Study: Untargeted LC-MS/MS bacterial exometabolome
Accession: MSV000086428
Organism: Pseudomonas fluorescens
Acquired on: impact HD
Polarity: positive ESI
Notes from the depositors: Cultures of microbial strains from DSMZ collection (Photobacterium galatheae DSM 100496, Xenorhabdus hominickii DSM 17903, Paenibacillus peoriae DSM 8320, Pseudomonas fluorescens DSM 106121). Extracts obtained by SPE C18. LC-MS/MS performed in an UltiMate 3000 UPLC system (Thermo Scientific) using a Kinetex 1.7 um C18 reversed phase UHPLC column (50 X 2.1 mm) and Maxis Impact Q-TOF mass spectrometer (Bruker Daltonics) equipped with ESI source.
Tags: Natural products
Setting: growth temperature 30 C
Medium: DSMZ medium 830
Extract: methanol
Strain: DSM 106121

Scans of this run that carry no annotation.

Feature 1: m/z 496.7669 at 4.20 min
peak_mz    Intensity
446.241    10000
496.767    9048
465.767    7944
446.743    4988
466.266    4600
339.187    2693
374.708    2310
447.245    1882
387.682    1841
397.709    1555
474.754    1490
466.770    1449
339.687    1439
379.181    1426
368.163    1276
488.260    1221
437.229    1150
487.762    1111
378.681    1105
375.209    1060
457.254    1012
270.220    996
348.143    851
388.185    806
456.758    787
365.697    732
368.664    713
457.750    684

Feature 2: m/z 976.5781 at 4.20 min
peak_mz    Intensity
976.577    10000
875.534    200
915.573    126
914.568    113
820.438    106
738.474    88
876.525    88
667.444    87
958.572    80
739.493    79
370.192    65
217.091    63
948.526    62
298.222    60
568.363    60
932.539    55
934.522    55
758.415    51

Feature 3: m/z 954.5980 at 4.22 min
peak_mz    Intensity
568.370    10000
667.440    6348
738.481    6274
298.221    4910
497.328    4744
271.122    3777
569.373    3477
441.238    3069
668.445    2927
370.197    2307
217.092    2233
739.483    1866
200.075    1763
299.155    1387
270.224    1332
369.263    1234
386.293    1234
498.329    1174
442.235    859
353.168    826
459.252    821
424.210    806
299.227    702
551.343    643
669.449    635
458.256    617
570.379    599
650.410    581

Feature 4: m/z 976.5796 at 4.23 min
peak_mz    Intensity
976.579    10000
974.541    279
932.556    221
958.577    193
159.059    185
341.020    178

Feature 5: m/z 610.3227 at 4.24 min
peak_mz    Intensity
326.194    10000
229.131    5918
257.106    5151
382.166    4382
144.007    3647
183.121    3098
211.115    2607
70.013     2485
285.103    1857
327.193    1752
383.163    1678
258.113    1066
116.029    1049
230.128    992
337.092    904
212.123    759
87.992     670
136.038    670
110.031    646
384.166    646
86.046     629
400.119    557
120.043    541
524.229    541

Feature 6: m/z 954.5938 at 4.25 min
peak_mz    Intensity
568.368    10000
738.483    5288
298.219    5181
667.442    5054
497.329    4338
569.370    4270
668.442    2825
739.481    2793
370.196    2678
441.239    2607
271.119    2499
200.074    2329
217.091    1864
386.289    1251
369.262    1221
270.221    1158
498.335    1116
299.225    1061
424.214    1031
299.153    969
388.210    872
586.311    864
740.484    860
288.138    853
342.201    810
413.242    790
459.249    787
101.026    662

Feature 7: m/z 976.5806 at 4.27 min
peak_mz    Intensity
976.578    10000
326.204    589
587.603    545
181.104    501

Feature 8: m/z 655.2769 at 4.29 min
peak_mz    Intensity
655.276    10000
337.094    490
338.094    457
596.260    280
70.013     222
244.107    186
120.040    168
136.934    165
110.028    153
98.939     139
245.085    138
367.186    138
295.137    136
617.300    136
339.099    134
339.138    134
162.023    132
350.180    129
331.143    127
634.368    126
278.091    122
144.009    120
370.161    120
156.069    117
227.082    117
235.094    117
595.272    117

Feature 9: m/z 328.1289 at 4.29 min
peak_mz    Intensity
298.114    10000
268.100    5513
238.086    3884
149.024    2371
275.107    1730
259.096    1667
289.105    1633
257.098    1406
247.098    1282
245.095    1072
227.083    782
209.081    675
229.077    670
280.103    663
239.093    652
263.105    612
208.077    596
277.108    556
296.116    539
167.072    493
236.084    460
259.149    454
269.108    425
217.084    403
250.084    403
170.884    397

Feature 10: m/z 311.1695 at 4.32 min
peak_mz    Intensity
209.091    10000
153.021    2241
111.002    1780
191.078    1765
237.090    1271
210.096    838
181.095    553
163.078    518
149.024    417
181.020    385
192.082    356
135.008    336
108.986    332
203.042    302
125.020    300
98.930     279
83.000     267
211.094    249
154.907    243
247.092    213
188.940    202
154.026    194
255.105    190
154.950    188
176.955    188
70.013     182
163.004    176
229.086    176

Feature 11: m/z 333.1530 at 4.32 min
peak_mz    Intensity
149.025    10000
333.156    3481
104.990    1763
150.028    917
176.957    819
292.964    781
98.929     765
105.993    710
197.950    569
215.959    553
116.945    493
277.165    445
277.083    439
188.114    380
161.064    369

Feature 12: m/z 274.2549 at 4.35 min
peak_mz    Intensity
274.255    10000
256.242    1974
98.930     1152
88.028     938
116.945    845
102.047    510
172.920    510
132.921    323
254.220    311

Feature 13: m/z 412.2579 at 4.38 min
peak_mz    Intensity
412.258    10000
266.187    1085
335.173    542
292.967    475
154.955    459
162.999    402
190.978    370
245.083    355

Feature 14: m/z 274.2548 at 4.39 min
peak_mz    Intensity
274.255    10000
98.930     1223
256.244    1196
152.956    1115
106.041    1061
116.944    811
134.943    696
228.204    689
174.949    635
134.960    615
259.140    514
70.013     480
84.031     473

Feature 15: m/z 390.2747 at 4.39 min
peak_mz    Intensity
376.248    10000
226.192    2615
209.164    1416
244.203    1306
292.185    1267
302.171    873
191.149    733
377.253    703
111.075    439
293.168    388
135.078    384
69.018     333
209.102    331
111.036    319
129.018    317
100.031    274
114.048    258
148.986    250
245.213    228
97.021     223
227.196    217
192.157    213
83.036     211
125.058    207
163.003    205
275.157    205
142.087    201
208.116    187

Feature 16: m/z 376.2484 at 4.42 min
peak_mz    Intensity
376.248    10000
292.184    3018
302.170    2776
209.102    1907
293.171    1389
275.157    874
218.103    765
303.173    637
208.118    515
126.016    293
358.238    269
294.174    210
210.105    201
125.031    201
219.088    170
274.174    140
276.159    139
210.087    108
191.089    89
359.241    78
304.174    71
295.174    63
343.210    55
135.018    54

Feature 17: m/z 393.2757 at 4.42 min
peak_mz    Intensity
376.248    10000
377.252    2394
302.170    1257
292.184    1078
293.170    875
209.101    521
378.253    314
275.156    224
303.172    210
358.236    200
218.103    156
294.173    145
208.118    110

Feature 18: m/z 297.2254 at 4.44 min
peak_mz    Intensity
93.024     10000
107.042    9775
95.040     7773
81.020     7578
121.061    6699
109.058    4736
135.043    4019
79.005     3989
131.047    3850
135.080    3340
91.007     3188
149.061    3110
105.027    3059
133.063    2103
119.044    2083
111.002    1893
145.065    1888
121.024    1860
67.002     1724
159.083    1710
123.077    1588
83.037     1473
163.079    1337
173.102    1332
147.083    1322
117.028    1138
149.099    1113
123.040    1109

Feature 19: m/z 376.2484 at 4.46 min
peak_mz    Intensity
376.248    10000
302.170    3225
292.184    2722
209.101    1648
275.156    1495
293.172    1493
218.103    1140
303.178    755
208.116    548
294.170    345
95.038     323
110.030    293
109.057    290
126.013    284
219.092    275
210.106    273
276.162    273
105.021    234
119.045    223
335.177    216
337.210    207
149.065    201
121.061    199
358.230    188
147.080    183
304.169    181
125.033    177
102.046    159

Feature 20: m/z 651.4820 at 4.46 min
peak_mz    Intensity
337.221    10000
338.226    2085
337.091    1510
319.208    495
338.092    325
339.233    264
335.203    245
398.231    147
359.203    136
336.237    123

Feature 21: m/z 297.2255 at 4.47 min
peak_mz    Intensity
93.024     10000
107.043    7197
95.040     6934
81.021     5596
121.061    5063
109.058    3394
133.064    3286
135.079    3108
91.007     3076
135.042    3000
79.005     2952
149.062    2517
105.024    2462
111.002    2302
119.045    2098
98.930     2081
117.028    2028
131.047    2009
121.024    1902
123.077    1896
149.098    1854
145.065    1831
137.057    1813
83.036     1801
67.002     1771
147.083    1693
159.082    1646
219.190    1646

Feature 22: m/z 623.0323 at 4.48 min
peak_mz    Intensity
623.031    10000
540.003    8602
477.984    3174
558.014    3030
475.987    1712
393.960    1454
455.981    1314
415.964    1126
413.968    821
541.006    766
331.938    619
351.944    529
457.977    503

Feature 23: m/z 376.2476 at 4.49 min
peak_mz    Intensity
376.248    10000
292.184    3281
302.169    2927
209.101    2113
293.171    1378
218.104    833
275.157    743
208.119    729
303.175    503
294.170    383
219.088    337
276.163    289
210.108    276
125.031    245
292.971    230
358.233    228
126.016    218
78.972     188
211.084    170
304.173    168
209.131    166
359.253    151
149.025    147
234.957    144
124.048    128
111.003    126

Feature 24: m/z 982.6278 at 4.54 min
peak_mz    Intensity
596.401    10000
766.512    5967
695.472    5713
525.361    4399
326.254    4194
597.405    3853
217.093    3213
767.516    2776
271.121    2705
370.197    2428
696.474    2339
441.237    1943
200.075    1881
526.364    1407
397.296    1334
298.255    1324
299.155    1001
414.327    916
459.251    858
598.408    757
342.201    732
327.255    677
353.168    656
697.479    638
288.138    589
458.255    588
371.199    554
579.373    543

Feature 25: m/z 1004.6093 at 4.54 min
peak_mz    Intensity
1004.609   10000
942.611    148
903.538    86
986.606    84
943.605    76
437.186    72
596.401    65
1001.505   65
695.462    60
904.555    56
987.614    56
820.474    55
397.294    54
976.543    51

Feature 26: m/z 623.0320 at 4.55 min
peak_mz    Intensity
623.033    10000
540.003    8012
477.983    3123
558.014    2738
475.987    1684
393.959    1407
455.981    1209
413.967    1022
415.963    954
541.006    788
351.947    732
331.940    700
457.977    409
395.957    398
353.942    393

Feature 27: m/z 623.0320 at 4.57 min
peak_mz    Intensity
623.032    10000
540.003    8792
558.014    3535
477.984    3462
475.988    2020
393.960    1785
455.982    1754
413.970    1348
415.963    1011
541.007    895
331.938    809
351.948    731
289.926    686
457.976    636
353.944    563
395.954    470
373.951    390

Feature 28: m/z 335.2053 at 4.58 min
peak_mz    Intensity
335.204    10000
101.906    1732
179.934    1385
215.958    1321
197.946    1306
150.029    1234
149.025    1212
194.971    995
98.930     952
116.946    895
198.949    837
120.041    815
104.990    808
212.984    736
119.043    729
317.196    693
147.084    606
333.192    599
217.110    563
110.036    512
152.973    505
258.911    505
121.059    491
273.043    491
119.920    476

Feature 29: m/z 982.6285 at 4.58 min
peak_mz    Intensity
596.402    10000
695.472    6421
766.510    6240
370.200    3486
525.364    3464
597.406    3381
767.517    2937
326.255    2825
696.481    2522
271.122    2318
217.091    2122
200.076    1653
441.240    1418
526.368    1377
298.262    1209
442.236    1151
397.297    1125
414.326    833
459.244    795
353.167    791
342.204    740
299.152    720
527.367    686
342.161    670
458.252    649
586.314    636
327.256    623
667.470    602

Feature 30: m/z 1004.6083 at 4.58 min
peak_mz    Intensity
1004.608   10000
1002.590   413
1001.528   266
237.082    231
140.031    226
80.904     209
86.050     189

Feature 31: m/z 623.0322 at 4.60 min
peak_mz    Intensity
623.032    10000
540.004    9176
558.015    3496
477.984    3307
393.960    2006
475.988    1743
455.979    1460
415.964    1296
541.007    1296
413.967    1263
331.938    983
351.948    574
457.974    572
289.924    555
291.920    491
478.980    436
373.953    395
395.958    393

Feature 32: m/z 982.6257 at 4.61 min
peak_mz    Intensity
596.401    10000
695.471    7271
766.516    7197
525.360    6123
326.253    4514
217.094    4421
597.406    4128
370.198    4119
271.122    4004
696.474    3228
767.519    2668
441.236    2319
397.296    2196
526.369    2111
459.253    1815
342.204    1808
298.255    1630
414.321    1559
200.074    1536
299.153    1536
458.258    1412
586.321    1179
415.327    1133
424.214    1047
353.172    954
657.374    931
388.216    884
442.241    853

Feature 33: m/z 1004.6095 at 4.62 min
peak_mz    Intensity
1004.609   10000
1002.571   605
136.936    394

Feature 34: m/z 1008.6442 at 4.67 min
peak_mz    Intensity
622.417    10000
721.486    6689
623.421    5054
792.527    4944
551.376    4653
352.273    4268
271.119    3621
370.197    3145
793.533    2839
552.383    2625
217.094    2499
722.489    2117
441.238    1903
200.075    1886
324.273    1571
353.272    1121
423.318    1071
353.167    978
458.252    911
586.321    911
459.249    903
794.529    748
440.339    726
723.499    714
299.156    701
352.189    663
424.210    663
288.137    638

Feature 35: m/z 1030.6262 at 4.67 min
peak_mz    Intensity
1030.622   10000
806.433    461
445.188    443
353.137    400

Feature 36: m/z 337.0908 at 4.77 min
peak_mz    Intensity
337.089    10000
292.968    1764
215.959    1368
179.931    1362
197.945    1323
110.028    752
244.143    724
274.957    662
104.948    616
217.958    560
98.930     531
101.016    497
240.112    430
249.120    396
293.971    373

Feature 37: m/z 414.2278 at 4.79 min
peak_mz    Intensity
414.229    10000
396.218    2267
371.194    842
289.114    773
292.967    698
397.230    614
357.130    500

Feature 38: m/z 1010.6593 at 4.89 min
peak_mz    Intensity
624.435    10000
794.545    7290
723.505    5986
354.287    4629
553.395    3970
625.440    3689
370.198    3167
795.548    3015
217.093    2566
441.238    2502
724.511    2440
271.121    1910
200.075    1740
458.258    1412
554.399    1378
355.291    1132
326.289    1117
425.331    1030
459.249    932
353.169    903
796.551    861
725.516    854
586.319    840
626.441    781
299.155    724
288.135    663
442.235    654
607.402    654

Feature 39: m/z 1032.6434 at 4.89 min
peak_mz    Intensity
1032.643   10000
300.910    130
884.343    130

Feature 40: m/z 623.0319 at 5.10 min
peak_mz    Intensity
623.032    10000
540.003    8853
558.013    3800
477.983    3432
475.987    2315
393.960    1676
455.978    1622
413.969    1525
415.964    1112
541.004    808
351.947    700
289.924    672
331.941    663
457.978    465

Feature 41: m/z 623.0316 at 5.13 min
peak_mz    Intensity
623.031    10000
540.003    9134
477.982    3851
558.015    3196
475.988    1819
393.961    1695
455.978    1400
415.965    1231
413.968    1132
331.939    1048
541.006    1020
351.943    653
457.978    586
289.924    579
329.945    519
287.929    386
478.980    383
391.963    379

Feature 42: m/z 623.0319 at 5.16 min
peak_mz    Intensity
623.032    10000
540.002    8875
477.984    3572
558.013    2800
475.987    2003
393.957    1876
455.979    1615
413.969    1352
415.963    1238
331.937    1182
541.004    991
351.945    989
289.923    687
353.941    556
457.978    475
478.986    414
333.934    400

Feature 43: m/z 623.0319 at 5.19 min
peak_mz    Intensity
623.032    10000
540.003    8976
477.983    3174
558.014    3167
393.962    2050
475.987    1853
455.978    1458
415.963    1391
413.967    1370
541.005    1169
331.938    886
351.946    710
457.974    534
353.943    519
289.926    479
291.922    445
559.015    432
287.926    411

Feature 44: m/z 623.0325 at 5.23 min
peak_mz    Intensity
623.031    10000
540.003    8602
558.015    3339
477.982    3169
455.979    1994
475.986    1968
393.959    1828
415.964    1619
413.968    1337
541.008    944
331.938    909
351.946    874
291.922    519
353.944    516
289.924    477
457.977    447
478.984    445
125.952    420
290.910    406

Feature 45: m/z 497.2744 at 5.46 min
peak_mz    Intensity
497.274    10000
441.210    2922
442.210    729
104.948    637
128.914    616
107.922    573
186.968    502
385.150    448
495.332    389
153.058    373
162.014    362

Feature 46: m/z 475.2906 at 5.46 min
peak_mz    Intensity
307.093    10000
363.161    9365
251.025    8818
473.340    3328
364.165    2345
308.098    2102
252.028    1410
419.233    756
147.083    671
228.958    521
107.923    474
365.169    474
309.099    385
128.914    286
267.027    282

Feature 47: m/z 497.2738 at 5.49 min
peak_mz    Intensity
497.274    10000
441.205    2437
442.211    790
104.952    730
186.966    598
309.098    397
321.225    367
343.201    367
268.981    363
297.084    333
353.069    324
209.055    303
385.143    303
155.075    290

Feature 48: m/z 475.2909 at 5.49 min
peak_mz    Intensity
251.024    10000
363.160    9858
307.094    8945
473.338    3770
364.163    2593
308.096    1672
252.027    1270
309.098    699
104.949    562
419.231    545
253.035    475
373.214    383
162.015    329
181.061    304
228.957    295
325.103    295
355.203    295
307.238    291
130.027    287
315.181    283
389.832    275

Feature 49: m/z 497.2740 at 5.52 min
peak_mz    Intensity
497.274    10000
441.211    2483
442.209    950
104.948    309
186.966    241
308.093    241
175.004    198
343.197    198
337.089    193
385.147    188

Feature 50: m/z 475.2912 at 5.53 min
peak_mz    Intensity
307.092    10000
363.160    8672
251.025    7832
364.164    1956
308.097    1646
252.027    823
419.226    791
473.337    600
365.161    245
420.232    218
381.170    200
325.112    199
147.080    194
315.175    183
228.958    120
235.112    113
179.038    103

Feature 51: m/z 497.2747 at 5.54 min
peak_mz    Intensity
497.274    10000
441.210    2625
442.210    928
385.144    204
365.172    183
309.097    166
175.002    113
186.964    113
104.949    105
235.022    103
443.212    92
364.163    90
386.146    88
295.131    84
268.984    81
